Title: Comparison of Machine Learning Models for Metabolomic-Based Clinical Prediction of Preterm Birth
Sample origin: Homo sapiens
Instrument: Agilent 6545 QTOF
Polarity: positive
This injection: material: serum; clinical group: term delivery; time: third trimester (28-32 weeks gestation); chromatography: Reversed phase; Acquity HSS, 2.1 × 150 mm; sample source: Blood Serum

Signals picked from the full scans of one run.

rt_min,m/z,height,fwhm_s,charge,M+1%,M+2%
11.59,385.291,6.6e2,6,-,-,-
11.61,512.502,2.0e3,5,1,31,-
11.62,606.393,1.2e3,13,2,64,-
11.62,201.976,1.2e3,91,-,-,-
11.62,511.835,8.7e2,12,2,44,-
11.63,511.334,1.7e3,12,1,23,-
11.65,425.213,1.0e3,3,-,-,-
11.66,508.856,6.5e2,12,-,-,-
11.69,311.218,8.7e2,4,-,-,-
11.70,509.354,6.1e2,11,-,-,-
11.70,549.338,2.4e3,3,1,27,-
11.75,297.239,1.7e3,4,1,22,-
11.76,315.228,2.2e3,4,1,26,-
11.76,584.381,1.1e3,13,2,62,-
11.76,341.265,1.1e3,4,-,-,-
11.77,385.291,6.0e2,4,-,-,-
11.78,332.278,1.4e3,6,1,22,-
11.78,489.822,6.1e2,13,-,-,-
11.78,199.169,2.4e3,3,1,16,-
11.79,111.117,1.9e3,4,-,-,-
11.80,489.320,1.3e3,11,-,-,-
11.80,486.842,6.3e2,13,-,-,-
11.83,313.234,1.2e3,4,-,-,-
11.83,303.231,9.6e2,3,-,-,-
11.83,336.309,6.2e2,4,-,-,-
11.84,359.151,1.5e3,3,-,-,-
11.91,103.955,2.2e3,91,-,-,-
11.91,335.150,2.5e3,4,1,24,39
11.91,105.953,9.5e2,73,-,-,-
11.92,317.205,5.8e2,3,-,-,-
11.93,279.231,9.2e2,3,-,-,-
11.93,562.367,8.7e2,13,2,63,-
11.93,496.362,7.7e2,3,-,-,-
11.93,391.176,5.8e2,3,-,-,-
11.94,466.534,2.1e3,6,1,26,-
11.94,473.286,1.2e3,4,1,31,-
11.97,663.463,5.8e2,7,-,-,-
11.99,378.356,6.1e2,5,-,-,-
11.99,355.281,1.3e3,9,-,-,-
11.99,467.307,6.9e2,9,-,-,-
12.00,311.254,2.1e3,9,-,-,-
12.01,540.534,3.0e3,7,1,31,-
12.02,498.378,1.5e3,3,1,32,-
12.03,489.353,2.1e3,3,1,29,-
12.03,531.364,9.3e2,2,-,-,-
12.03,619.437,7.5e2,7,-,-,-
12.03,511.336,6.0e2,4,-,-,-
12.03,475.302,4.4e3,3,1,24,-
12.03,509.379,2.1e3,3,1,32,-
12.03,460.362,1.9e3,4,1,23,-
12.03,497.283,1.2e3,3,1,25,-
12.03,90.976,1.1e3,4,-,-,-
12.03,326.161,1.1e3,4,-,-,-
12.04,459.268,2.4e3,2,-,-,-
12.04,226.951,2.0e3,3,-,-,-
12.04,158.964,1.3e3,4,-,-,-
12.04,327.228,7.7e2,7,-,-,-
12.04,463.338,7.1e2,3,-,-,-
12.04,421.109,7.0e2,3,-,-,-
12.04,533.380,1.1e3,4,-,-,-
12.04,575.411,9.4e2,7,-,-,-
12.04,491.368,7.2e2,4,-,-,-
12.05,140.068,9.7e2,6,-,-,-
12.05,487.338,9.6e2,4,-,-,-
12.05,461.322,7.9e2,4,-,-,-
12.05,563.355,6.7e2,4,-,-,-
12.05,537.340,6.2e2,3,-,-,-
12.05,507.364,6.1e2,5,-,-,-
12.06,485.111,1.8e3,3,1,37,24
12.06,475.337,8.4e2,6,-,-,-
12.06,507.293,6.2e2,5,-,-,-
12.07,531.383,1.1e3,5,1,33,-
12.10,487.357,1.1e3,7,-,-,-
12.12,443.332,1.0e3,7,-,-,-
12.12,540.354,6.4e2,14,-,-,-
12.14,399.307,6.9e2,7,-,-,-
12.15,123.092,1.5e3,133,-,-,-
12.16,146.980,3.5e3,92,-,-,-
12.16,124.087,1.3e3,26,-,-,-
12.19,564.386,6.1e2,3,-,-,-
12.20,118.122,8.1e2,55,-,-,-
12.20,329.246,4.5e3,4,1,21,-
12.21,453.153,6.6e2,6,-,-,-
12.22,373.210,4.2e3,5,1,21,-
12.22,586.430,6.4e2,5,1,45,-
12.23,563.354,2.4e3,5,1,33,-
12.24,509.380,8.4e2,5,-,-,-
12.24,433.254,6.2e2,3,-,-,-
12.24,441.199,9.8e2,6,-,-,-
12.24,585.336,6.7e2,3,-,-,-
12.25,353.180,8.9e2,6,-,-,-
12.25,311.150,2.2e3,5,1,18,32
12.25,354.172,1.8e3,6,-,-,-
12.25,140.068,1.0e3,6,-,-,-
12.25,379.137,7.3e2,5,-,-,-
12.27,535.395,9.7e2,3,-,-,-
12.28,357.239,1.9e3,4,1,21,-
12.30,520.580,1.2e3,10,-,-,-
12.31,85.941,6.0e2,14,-,-,-
12.31,490.352,2.9e3,3,1,29,-
